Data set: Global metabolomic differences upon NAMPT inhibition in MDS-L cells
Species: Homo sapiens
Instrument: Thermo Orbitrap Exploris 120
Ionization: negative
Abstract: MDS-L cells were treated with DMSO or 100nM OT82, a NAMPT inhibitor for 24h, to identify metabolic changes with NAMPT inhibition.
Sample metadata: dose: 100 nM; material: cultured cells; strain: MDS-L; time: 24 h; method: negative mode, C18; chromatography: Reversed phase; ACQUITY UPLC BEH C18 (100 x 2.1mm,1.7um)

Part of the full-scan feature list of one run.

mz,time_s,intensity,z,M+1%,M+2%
505.988,232,3.6e4,-,-,-
199.170,232,1.2e5,1,16,-
299.259,232,3.8e4,-,-,-
411.348,232,3.2e4,-,-,-
178.973,233,1.2e5,-,-,-
401.302,233,3.3e4,-,-,-
317.890,233,3.1e4,-,-,-
364.961,233,3.1e4,-,-,-
297.244,233,6.8e4,-,-,-
198.918,233,4.3e4,-,-,-
227.202,234,6.8e4,-,-,-
194.946,234,4.7e4,-,-,-
260.976,234,5.8e4,-,-,-
137.892,234,4.8e4,-,-,-
216.919,234,4.2e4,-,-,-
118.927,234,1.9e5,-,-,-
132.900,234,6.8e4,-,-,-
154.928,234,5.1e4,-,-,-
338.836,235,3.1e4,-,-,-
213.186,235,4.5e4,-,-,-
197.895,235,4.3e4,-,-,-
336.887,235,4.2e4,-,-,-
318.891,235,3.1e4,-,-,-
272.883,235,3.6e5,-,-,-
274.887,235,3.2e4,-,-,-
350.860,235,3.1e4,-,-,-
356.846,235,3.0e4,-,-,-
339.003,236,5.6e4,-,-,-
314.905,236,3.2e4,-,-,-
176.895,236,6.0e4,-,-,-
200.955,236,4.4e4,-,-,-
173.009,236,3.2e4,-,-,-
268.942,236,2.9e4,-,-,-
298.932,237,5.1e4,-,-,-
196.904,237,4.3e4,-,-,-
176.936,237,5.6e4,-,-,-
76.970,237,3.8e4,-,-,-
192.911,237,2.1e5,-,-,-
161.100,237,6.0e4,-,-,-
292.837,237,5.5e4,-,-,-
177.903,237,2.9e4,-,-,-
191.020,238,3.9e4,-,-,-
236.887,238,1.1e5,-,-,-
315.894,238,3.0e4,-,-,-
217.854,239,2.1e5,-,-,-
214.859,239,1.0e5,-,-,-
238.913,239,2.9e4,-,-,-
316.854,239,5.8e4,-,-,-
273.883,239,8.2e4,-,-,-
113.024,239,9.1e4,-,-,-
296.820,239,5.5e4,1,30,-
83.025,241,9.0e4,-,-,-
318.802,241,4.5e4,-,-,-
82.954,241,3.3e4,-,-,-
218.852,242,4.6e4,-,-,-
125.024,242,3.0e4,-,-,-
118.927,243,1.8e5,-,-,-
257.846,243,3.6e4,-,-,-
154.928,244,3.7e4,-,-,-
238.913,244,3.2e4,-,-,-
201.906,245,3.6e4,-,-,-
98.025,245,1.1e5,-,-,-
118.927,246,1.5e5,-,-,-
256.846,246,1.5e5,-,-,-
83.025,247,2.0e5,-,-,-
118.927,248,1.4e5,-,-,-
272.820,248,4.3e4,-,-,-
97.041,249,4.2e4,-,-,-
121.030,250,8.0e4,-,-,-
106.041,251,1.6e5,-,-,-
109.041,251,8.5e4,-,-,-
98.025,252,1.3e5,-,-,-
124.040,252,7.3e4,-,-,-
304.940,252,3.0e4,-,-,-
270.942,254,7.1e4,-,-,-
228.932,254,3.4e4,-,-,-
84.991,254,1.6e5,-,-,-
176.984,254,6.5e4,-,-,-
162.960,254,5.1e4,-,-,-
368.977,254,3.9e4,-,-,-
434.949,254,3.7e4,-,-,-
310.935,254,4.6e4,-,-,-
99.006,254,3.0e5,-,-,-
181.009,254,1.0e5,-,-,-
109.041,254,9.4e4,-,-,-
182.989,254,3.3e4,-,-,-
286.974,255,8.1e4,-,-,-
392.938,255,3.6e4,-,-,-
128.005,255,3.1e4,-,-,-
124.002,255,3.0e4,-,-,-
142.020,255,8.4e4,-,-,-
352.945,255,5.4e4,-,-,-
223.020,256,3.0e4,-,-,-
143.035,256,3.5e4,-,-,-
127.040,256,3.4e4,-,-,-
94.030,256,2.8e4,-,-,-
65.015,257,1.9e5,-,-,-
160.893,257,1.3e5,-,-,-
127.040,258,3.4e4,-,-,-
124.040,259,8.2e4,-,-,-
143.035,259,3.6e4,-,-,-
124.040,261,8.0e4,-,-,-
125.024,262,3.3e4,-,-,-
109.041,263,9.3e4,-,-,-
121.030,263,8.2e4,-,-,-
97.041,263,7.4e4,-,-,-
127.040,263,3.4e4,-,-,-
94.030,264,2.9e4,-,-,-
172.958,266,1.0e5,-,-,-
124.040,269,8.6e4,-,-,-
86.025,269,8.8e4,-,-,-
121.030,269,8.9e4,-,-,-
109.041,270,8.2e4,-,-,-
158.893,270,8.2e4,-,-,-
159.894,270,1.3e5,-,-,-
124.040,271,8.5e4,-,-,-
127.040,271,3.2e4,-,-,-
113.024,271,7.6e4,-,-,-
192.911,272,8.5e4,-,-,-
156.895,272,1.2e5,-,-,-
115.040,272,7.0e4,-,-,-
121.030,273,9.2e4,-,-,-
124.040,273,9.0e4,-,-,-
143.035,273,3.2e4,-,-,-
75.009,274,1.3e5,-,-,-
97.041,274,8.1e4,-,-,-
132.924,274,1.2e5,-,-,-
115.051,274,9.6e4,-,-,-
109.041,274,7.8e4,-,-,-
143.035,274,3.1e4,-,-,-
118.927,275,1.0e5,-,-,-
156.895,276,1.3e5,-,-,-
109.041,276,7.6e4,-,-,-
113.024,276,8.3e4,-,-,-
121.030,276,8.8e4,-,-,-
94.030,276,3.1e4,-,-,-
143.035,277,4.0e4,-,-,-
86.025,278,8.8e4,-,-,-
93.021,278,1.2e5,-,-,-
172.958,278,8.8e4,-,-,-
159.894,278,1.4e5,-,-,-
84.991,278,1.1e5,-,-,-
120.032,278,1.1e5,-,-,-
97.041,278,7.8e4,-,-,-
121.030,279,9.2e4,-,-,-
113.024,281,8.5e4,-,-,-
124.040,281,9.5e4,1,7,-
94.030,281,3.2e4,-,-,-
109.041,282,7.3e4,-,-,-
132.923,283,1.4e5,-,-,-
103.004,283,8.6e4,-,-,-
68.014,283,1.7e5,-,-,-
172.958,284,9.4e4,-,-,-
124.040,284,9.4e4,1,8,-
97.041,285,7.6e4,-,-,-
132.923,285,1.4e5,-,-,-
159.894,286,1.3e5,-,-,-
143.035,286,3.9e4,-,-,-
97.041,286,7.8e4,-,-,-
86.025,287,1.2e5,-,-,-
121.030,287,1.0e5,-,-,-
103.004,288,8.8e4,-,-,-
113.024,288,7.9e4,-,-,-
97.041,288,7.2e4,-,-,-
127.040,288,3.8e4,-,-,-
120.032,290,1.2e5,-,-,-
124.040,290,8.5e4,-,-,-
96.960,290,1.4e5,-,-,-
121.030,290,9.5e4,-,-,-
109.041,292,7.2e4,-,-,-
97.041,292,8.5e4,-,-,-
87.009,293,9.3e4,-,-,-
118.016,293,3.2e4,-,-,-
86.025,293,1.0e5,-,-,-
109.041,294,7.1e4,-,-,-
93.021,294,1.3e5,-,-,-
120.032,294,1.2e5,-,-,-
127.040,294,3.6e4,-,-,-
94.030,294,3.0e4,-,-,-
124.040,294,9.9e4,-,-,-
132.924,295,1.4e5,-,-,-
124.040,295,8.6e4,-,-,-
120.032,296,1.1e5,-,-,-
84.991,296,9.5e4,-,-,-
143.035,297,3.4e4,-,-,-
94.030,297,2.8e4,-,-,-
109.041,297,5.9e4,-,-,-
124.040,297,8.3e4,-,-,-
120.032,298,1.2e5,-,-,-
121.030,298,1.1e5,-,-,-
121.030,299,1.1e5,-,-,-
109.041,299,7.1e4,-,-,-
